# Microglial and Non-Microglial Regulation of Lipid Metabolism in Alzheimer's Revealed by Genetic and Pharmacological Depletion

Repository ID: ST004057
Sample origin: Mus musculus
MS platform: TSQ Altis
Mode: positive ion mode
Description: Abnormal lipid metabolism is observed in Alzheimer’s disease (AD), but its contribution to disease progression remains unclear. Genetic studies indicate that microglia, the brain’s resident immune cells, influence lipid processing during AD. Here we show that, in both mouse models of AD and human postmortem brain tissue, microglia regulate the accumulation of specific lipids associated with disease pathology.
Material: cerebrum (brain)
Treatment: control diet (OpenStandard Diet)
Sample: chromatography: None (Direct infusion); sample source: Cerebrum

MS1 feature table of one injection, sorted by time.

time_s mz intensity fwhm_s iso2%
37 710.5 1.8e6 20 -
37 731.5 1.8e6 20 -
37 534.3 1.8e6 20 -
37 712.5 1.8e6 19 -
37 684.4 1.8e6 16 -
37 697.5 1.8e6 20 -
37 707.4 1.8e6 20 -
37 638.4 1.8e6 21 -
37 560.3 1.8e6 21 -
37 923.6 1.7e6 17 -
37 652.4 1.7e6 17 -
37 586.4 1.7e6 20 -
37 717.5 1.6e6 20 -
37 604.5 1.6e6 20 -
37 727.5 1.6e6 23 -
37 520.3 1.6e6 21 -
37 578.3 1.6e6 17 -
37 726.5 1.6e6 20 -
37 582.4 1.5e6 23 -
37 662.5 1.4e6 20 -
37 829.6 1.4e6 21 -
37 588.3 1.4e6 20 -
37 646.4 1.4e6 20 -
37 718.5 1.3e6 20 -
37 906.6 1.3e6 17 -
37 941.5 1.3e6 18 -
37 843.6 1.2e6 22 -
37 620.4 1.2e6 19 -
37 861.6 1.2e6 22 -
37 874.6 1.2e6 18 -
37 927.6 1.1e6 19 -
37 955.6 1.1e6 18 -
37 900.6 1.1e6 20 -
37 970.9 1.1e6 20 -
37 877.5 1.0e6 22 -
37 887.7 1.0e6 21 -
37 878.6 1.0e6 22 -
37 885.6 9.6e5 21 -
37 915.7 9.5e5 20 -
37 920.6 8.9e5 18 -
37 988.6 8.7e5 3 -
37 892.5 8.5e5 21 -
37 984.5 8.4e5 17 -
37 884.6 8.2e5 21 -
37 979.5 8.2e5 18 -
37 961.6 7.7e5 17 -
37 957.7 7.6e5 18 -
37 903.6 7.5e5 21 -
37 998.6 7.4e5 18 -
37 937.5 7.4e5 22 -
37 867.6 7.3e5 24 -
37 881.6 7.2e5 22 -
37 929.7 6.9e5 27 -
37 939.6 6.2e5 11 -
37 933.7 6.2e5 32 -
37 917.6 5.9e5 31 -
37 960.4 5.3e5 17 -
37 952.7 5.2e5 17 -
37 951.6 4.6e5 16 -
37 981.6 4.3e5 19 -
37 965.6 4.3e5 4 -
37 959.7 4.3e5 11 -
37 947.7 4.2e5 20 -
37 995.6 4.2e5 21 -
37 949.7 3.8e5 21 -
37 967.7 3.6e5 295 -
37 983.6 3.3e5 284 -
38 509.3 7.1e6 37 -
38 569.4 6.9e6 18 -
38 545.4 4.3e6 18 -
38 782.6 4.0e6 21 -
38 547.4 4.0e6 22 -
38 572.4 3.9e6 20 -
38 739.5 3.7e6 20 -
38 517.4 3.7e6 21 -
38 597.4 3.6e6 20 -
38 695.5 3.1e6 20 -
38 529.3 3.0e6 21 -
38 583.4 3.0e6 20 -
38 573.5 2.9e6 21 -
38 798.6 2.9e6 21 -
38 723.5 2.8e6 21 -
38 775.6 2.8e6 21 -
38 519.3 2.7e6 21 -
38 737.6 2.7e6 20 -
38 543.3 2.6e6 21 -
38 774.5 2.6e6 22 -
38 787.6 2.6e6 21 -
38 653.4 2.5e6 20 -
38 753.6 2.5e6 20 -
38 754.5 2.5e6 20 -
38 501.3 2.5e6 21 -
38 567.3 2.4e6 23 -
38 738.6 2.4e6 20 -
38 585.4 2.4e6 20 -
38 657.5 2.4e6 21 -
38 511.3 2.4e6 21 -
38 603.4 2.4e6 20 -
38 832.6 2.3e6 21 -
38 617.5 2.3e6 17 -
